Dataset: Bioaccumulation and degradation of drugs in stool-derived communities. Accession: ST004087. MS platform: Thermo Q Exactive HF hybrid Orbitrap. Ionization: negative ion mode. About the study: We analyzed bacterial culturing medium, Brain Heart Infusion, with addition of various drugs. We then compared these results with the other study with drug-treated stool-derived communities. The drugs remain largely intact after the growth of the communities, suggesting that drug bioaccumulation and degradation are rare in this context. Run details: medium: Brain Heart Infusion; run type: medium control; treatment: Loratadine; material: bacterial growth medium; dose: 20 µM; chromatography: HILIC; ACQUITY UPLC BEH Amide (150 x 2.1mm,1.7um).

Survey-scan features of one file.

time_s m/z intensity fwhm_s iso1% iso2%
20 299.919 1.1e6 1 11 -
20 187.941 9.7e5 3 - -
20 163.897 5.6e5 1 - -
20 129.936 5.1e5 2 - -
20 362.876 4.9e5 3 25 -
20 232.931 4.8e5 3 20 -
20 248.922 4.7e5 1 - -
20 117.928 4.6e5 1 - -
20 102.948 4.6e5 11 - -
20 116.920 3.7e5 1 - -
20 101.933 3.3e5 1 - -
20 229.937 2.9e5 3 - -
20 119.907 2.8e5 1 - -
20 219.845 2.8e5 1 - -
20 150.941 2.2e5 1 - -
20 207.931 2.2e5 2 - -
20 117.074 2.2e5 1 - -
20 218.929 2.2e5 1 - -
20 118.923 2.2e5 1 - -
20 221.903 2.2e5 2 - -
20 145.923 2.1e5 1 - -
20 165.894 2.1e5 1 - -
20 174.926 2.1e5 1 - -
20 114.933 2.0e5 1 - -
20 146.965 2.0e5 1 - -
20 113.925 1.9e5 1 - -
20 132.923 1.8e5 2 - -
20 130.114 1.5e5 1 - -
20 140.912 1.4e5 1 - -
20 87.924 1.4e5 4 - -
20 98.938 1.3e5 2 - -
20 207.918 1.3e5 3 - -
21 257.035 6.6e5 2 - -
21 240.911 3.3e5 3 - -
21 180.899 3.0e5 3 - -
21 231.033 2.8e5 2 - -
21 282.959 2.7e5 3 - -
21 148.043 2.3e5 6 - -
21 326.904 1.7e5 7 - -
21 192.928 1.5e5 9 - -
21 165.074 1.3e5 18 - -
21 197.963 1.3e5 2 - -
21 217.017 1.4e6 2 - -
21 203.002 6.1e5 2 - -
21 258.916 3.2e5 8 - -
21 135.970 2.4e5 3 - -
22 587.383 1.9e5 2 - -
22 188.986 1.8e5 3 - -
22 180.973 1.4e5 4 - -
22 220.147 4.6e5 2 - -
22 180.030 4.4e5 2 - -
22 233.154 4.1e5 2 18 -
23 365.216 4.6e5 2 22 -
23 567.392 4.0e5 2 39 -
23 381.211 3.5e5 2 - -
23 61.987 1.2e6 5 - -
23 239.129 4.6e5 2 - -
23 132.029 2.6e5 9 - -
23 723.597 2.2e5 1 - -
23 223.134 2.1e5 2 - -
23 395.244 1.6e5 2 - -
23 128.959 1.5e5 7 - -
24 403.307 1.4e6 2 24 -
24 547.017 1.0e6 2 - -
24 545.019 5.2e5 2 - -
24 549.015 4.9e5 2 - -
24 365.247 4.9e5 2 - -
24 265.148 4.4e5 2 - -
24 387.115 4.3e5 8 14 -
24 383.227 2.6e5 2 - -
24 498.230 2.1e5 2 - -
24 367.244 1.5e5 2 - -
24 375.275 1.2e6 2 23 -
24 84.950 8.5e5 3 - -
24 104.034 4.5e5 11 - -
24 417.286 4.5e5 2 - -
24 179.056 3.5e5 12 - -
24 196.007 3.2e5 2 - -
24 141.045 2.5e5 2 - -
24 186.056 2.2e5 2 - -
25 293.176 8.8e5 2 - -
25 309.171 5.4e5 2 - -
25 194.118 5.1e5 2 - -
25 228.103 4.7e5 1 - -
25 253.145 2.8e5 2 - -
25 204.066 1.5e6 2 - -
25 172.040 1.1e6 2 - -
25 180.066 1.0e6 2 - -
25 141.001 1.0e6 1 - -
25 241.010 7.7e5 2 - -
25 151.022 7.5e5 2 - -
25 121.004 6.8e5 1 - -
25 214.087 5.8e5 1 - -
25 135.044 5.5e5 1 - -
25 276.124 5.3e5 2 - -
25 367.232 5.2e5 2 25 -
25 184.134 4.9e5 1 - -
25 273.017 4.4e5 3 - -
25 255.026 4.2e5 3 - -
25 259.001 3.3e5 4 - -
25 260.097 2.8e5 2 - -
25 237.035 2.6e5 3 - -
25 341.208 2.5e5 2 - -
25 287.033 2.3e5 4 - -
25 206.082 2.2e5 2 - -
25 319.039 2.1e5 3 - -
25 337.030 2.1e5 5 - -
25 227.129 2.1e5 2 - -
25 301.012 2.0e5 4 - -
25 323.014 2.0e5 6 - -
25 395.035 1.5e5 3 - -
25 365.024 1.5e5 5 - -
25 319.002 1.5e5 5 - -
25 224.999 1.5e5 3 - -
25 135.006 1.3e5 2 - -
25 253.011 1.3e5 4 - -
25 355.224 1.3e5 2 - -
25 211.134 1.3e5 2 - -
25 152.996 1.3e5 7 - -
25 221.004 1.3e5 2 - -
25 150.055 1.4e6 2 10 -
25 144.991 1.2e6 2 - -
25 164.035 1.2e6 2 - -
25 149.024 1.1e6 2 - -
25 277.184 9.9e5 2 15 -
25 186.040 9.9e5 1 - -
25 123.008 9.5e5 4 - -
25 181.050 9.2e5 2 - -
25 146.045 9.2e5 11 - -
25 459.280 8.6e5 2 33 -
25 209.004 8.4e5 2 - -
25 79.956 8.2e5 2 - -
25 223.020 7.8e5 2 - -
25 153.022 7.8e5 2 - -
25 226.018 7.6e5 2 - -
25 174.056 7.6e5 2 - -
25 215.038 7.5e5 2 - -
25 191.013 7.4e5 2 - -
25 176.998 7.4e5 2 - -
25 217.018 7.3e5 2 - -
25 153.019 6.6e5 2 - -
25 428.186 6.6e5 2 - -
25 291.200 6.5e5 2 22 -
25 172.080 6.4e5 2 - -
25 313.177 6.3e5 2 - -
25 135.970 6.2e5 13 - -
25 311.169 5.8e5 2 - -
25 214.108 5.7e5 2 - -
25 172.991 5.6e5 2 - -
25 299.161 5.5e5 2 - -
25 224.935 5.2e5 1 - -
25 92.995 5.0e5 2 - -
25 325.185 4.9e5 2 - -
25 305.216 4.8e5 2 - -
25 205.029 4.7e5 2 - -
25 201.022 4.5e5 2 - -
25 249.985 4.5e5 2 - -
25 173.093 4.5e5 2 - -
25 128.996 4.4e5 3 - -
25 179.035 4.3e5 2 - -
25 155.874 4.0e5 2 - -
25 230.013 4.0e5 2 - -
25 354.240 3.7e5 2 - -
25 483.103 3.7e5 2 - -
25 109.029 3.6e5 2 - -
25 214.145 3.3e5 2 - -
25 329.234 3.3e5 2 - -
25 239.015 3.0e5 2 - -
25 283.021 2.8e5 2 - -
25 178.051 2.7e5 2 - -
25 262.145 2.6e5 2 - -
25 157.871 2.6e5 2 - -
25 179.001 2.5e5 2 - -
25 207.008 2.4e5 2 - -
25 257.005 2.4e5 2 - -
25 271.021 2.4e5 3 - -
25 173.023 2.4e5 1 - -
25 251.015 2.3e5 2 - -
25 333.018 2.3e5 4 - -
25 188.002 2.3e5 2 - -
25 188.071 2.2e5 2 - -
25 219.008 2.2e5 2 - -
25 485.101 2.2e5 2 - -
25 248.960 2.1e5 1 - -
25 315.027 2.0e5 4 - -
25 331.022 2.0e5 2 - -
25 141.016 2.0e5 2 - -
25 319.231 2.0e5 2 - -
25 293.049 2.0e5 2 - -
25 267.010 2.0e5 2 - -
25 281.026 1.9e5 2 - -
25 267.018 1.9e5 2 - -
25 171.007 1.9e5 2 - -
25 297.153 1.8e5 2 - -
25 269.006 1.8e5 3 - -
25 285.146 1.8e5 1 - -
25 339.201 1.7e5 2 - -
25 269.140 1.7e5 1 - -
25 363.029 1.7e5 2 - -
25 313.032 1.7e5 3 - -
25 231.008 1.6e5 3 - -
25 345.038 1.5e5 3 - -
25 236.999 1.5e5 3 - -
25 217.012 1.5e5 2 - -
25 221.024 1.5e5 3 - -
25 317.007 1.5e5 3 - -
25 165.066 1.5e5 5 - -
25 347.034 1.5e5 4 - -
25 377.044 1.4e5 3 - -
25 381.019 1.4e5 3 - -
25 297.037 1.4e5 2 - -
25 253.030 1.4e5 2 - -
25 303.028 1.3e5 7 - -
25 175.002 1.3e5 5 - -
25 157.011 1.3e5 3 - -
25 233.024 1.3e5 3 - -
25 235.003 1.3e5 3 - -
25 349.013 1.3e5 4 - -
25 199.097 1.3e5 5 - -
25 176.071 1.3e5 2 - -
26 235.926 8.9e5 2 - -
26 191.019 8.2e5 2 - -
26 249.153 7.9e5 2 - -
26 183.848 7.3e5 1 - -
26 299.919 5.1e5 2 - -
26 185.845 4.4e5 1 - -
26 165.019 3.1e5 3 - -
26 336.859 2.7e5 2 - -
26 167.046 2.5e5 2 - -
26 239.997 2.4e5 2 - -
26 212.002 2.3e5 2 - -
26 96.959 2.0e5 23 - -
26 309.044 1.9e5 2 - -
26 299.016 1.8e5 2 - -
26 299.198 1.5e5 2 - -
26 263.083 1.5e5 2 - -
26 111.006 1.4e5 6 - -
26 181.098 1.5e6 6 11 -
26 213.070 7.7e5 3 - -
26 175.061 6.5e5 3 - -
26 362.876 3.5e5 4 19 -
26 247.120 1.4e5 2 - -
26 437.291 1.3e5 2 - -
27 94.994 1.2e6 4 - -
27 128.948 7.1e5 2 - -
27 130.943 6.2e5 3 - -
27 255.822 4.0e5 3 - -
27 173.926 3.7e5 3 - -
27 180.899 3.0e5 4 - -
27 214.880 1.8e5 3 - -
27 99.925 1.5e5 13 - -
27 139.006 1.5e5 2 - -
27 129.936 1.4e5 4 - -
27 119.975 1.4e5 2 - -
27 160.841 1.5e6 3 - -
27 162.838 1.3e6 3 - -
27 187.861 8.5e5 3 - -
27 189.858 6.0e5 3 - -
27 242.013 5.6e5 4 - -
27 164.836 4.1e5 3 - -
27 257.819 3.4e5 3 - -
27 248.922 2.2e5 3 - -
27 221.903 1.7e5 6 - -
27 197.808 1.7e5 2 - -
27 134.864 1.5e5 10 - -
27 170.870 1.5e5 3 - -
27 259.816 1.3e5 3 - -
28 146.965 3.8e5 3 - -
28 166.087 3.1e5 3 - -
28 167.931 3.0e5 3 - -
28 129.019 3.0e5 3 - -
28 136.909 1.8e5 4 - -
28 129.975 1.7e5 3 - -
28 231.089 1.4e6 2 11 -
28 118.050 6.2e5 36 - -
28 421.187 4.3e5 3 22 -
28 198.150 3.7e5 2 - -
28 215.033 3.7e5 3 - -
28 115.003 3.6e5 3 - -
28 225.061 2.8e5 5 - -
28 240.911 2.5e5 3 - -
28 151.051 2.4e5 4 - -
28 204.027 2.1e5 3 - -
28 128.959 1.9e5 4 - -
28 102.956 1.8e5 3 - -
28 119.946 1.6e5 3 - -
28 82.967 1.6e5 2 - -
28 240.124 1.3e5 5 - -
28 377.086 1.3e5 5 - -
28 116.928 1.5e6 6 - -
28 214.087 1.4e6 2 - -
28 208.098 1.3e6 2 12 -
28 184.134 8.7e5 2 - -
28 222.113 5.7e5 2 - -
28 189.040 4.7e5 4 - -
28 256.192 3.7e5 2 - -
28 140.985 3.4e5 3 - -
28 198.059 3.3e5 2 - -
28 129.038 1.7e5 11 - -
28 291.106 1.7e5 3 - -
28 117.928 1.6e5 4 - -
28 210.113 1.4e5 5 - -
28 318.124 1.4e5 2 - -
28 217.029 1.4e5 7 - -
29 173.081 1.0e6 2 - -
29 172.080 9.5e5 2 - -
29 276.124 7.7e5 2 - -
29 112.040 4.7e5 2 - -
29 194.082 4.2e5 2 - -
29 152.071 2.8e5 2 - -
29 171.066 2.4e5 2 - -
29 274.109 1.7e5 2 - -
29 159.102 1.3e6 3 - -
29 138.055 9.8e5 3 - -
29 313.177 9.5e5 3 - -
29 226.108 7.6e5 3 - -
29 260.096 5.7e5 2 - -
29 115.039 5.0e5 3 - -
29 158.064 3.4e5 2 - -
29 262.109 3.2e5 3 - -
29 170.118 2.9e5 2 - -
29 256.098 2.7e5 2 - -
29 325.966 2.4e5 3 - -
29 285.071 2.1e5 3 - -
29 284.114 1.6e5 2 - -
29 369.167 1.3e5 2 - -
29 352.224 1.3e5 2 - -
30 214.145 1.0e6 2 - -
30 401.193 6.4e5 3 22 -
30 283.076 4.0e5 3 - -
30 131.070 3.7e5 2 - -
30 182.118 3.3e5 3 - -
30 154.050 2.6e5 6 - -
30 258.051 2.5e5 3 - -
30 500.262 2.2e5 2 - -
30 380.156 2.2e5 3 - -
30 157.086 2.1e5 3 - -
30 186.040 2.1e5 2 - -
30 206.064 2.0e5 2 - -
30 169.050 1.9e5 3 - -
30 327.963 1.4e5 2 - -
30 325.176 1.4e5 3 - -
30 249.018 1.3e5 14 - -
30 251.140 1.3e5 2 - -
30 268.080 1.0e6 3 11 -
30 341.021 5.5e5 3 21 -
30 212.093 4.7e5 5 - -
30 300.018 3.3e5 3 - -
30 242.082 2.8e5 3 - -
30 423.175 2.2e5 2 - -
30 168.102 2.1e5 5 - -
30 332.135 1.7e5 2 - -
30 346.023 1.5e5 2 - -
30 413.154 1.3e5 2 - -
30 336.068 1.3e5 2 - -
30 295.015 1.3e5 2 - -
30 310.986 1.2e5 3 - -
30 239.140 1.2e6 4 13 -
30 262.145 7.6e5 3 15 -
30 401.229 7.3e5 3 21 -
30 128.107 3.0e5 3 - -
30 268.117 2.8e5 3 - -
30 387.178 2.6e5 3 - -
30 248.093 2.5e5 3 - -
31 162.055 8.8e5 7 - -
31 190.087 7.5e5 5 13 -
31 153.022 5.5e5 2 - -
31 145.086 4.3e5 3 - -
31 239.997 3.0e5 2 - -
31 387.214 2.8e5 3 - -
31 314.122 2.4e5 3 - -
31 248.129 2.3e5 3 - -
31 269.060 2.1e5 3 - -
31 236.105 2.0e5 3 - -
31 347.161 1.8e5 2 - -
31 311.169 1.7e5 5 - -
31 179.001 1.6e5 2 - -
31 237.124 1.4e5 9 - -
31 375.006 1.3e5 3 - -
31 172.061 1.0e6 3 - -
31 343.049 9.3e5 2 - -
31 194.996 3.9e5 2 - -
31 199.058 3.7e5 3 - -
31 201.113 2.5e5 2 - -
31 269.187 2.4e5 3 - -
31 231.160 2.3e5 3 - -
31 256.119 2.1e5 3 - -
31 272.114 1.6e5 4 - -
31 181.061 1.5e5 6 - -
31 139.039 1.5e5 4 - -
31 331.133 1.3e5 3 - -
31 341.135 1.3e5 2 - -
32 128.948 1.1e6 2 - -
32 225.124 8.1e5 5 12 -
32 285.146 7.9e5 5 16 -
32 157.050 6.0e5 3 - -
32 244.098 4.6e5 4 18 -
32 259.192 4.5e5 2 - -
32 143.034 2.8e5 4 - -
32 213.994 2.4e5 3 - -
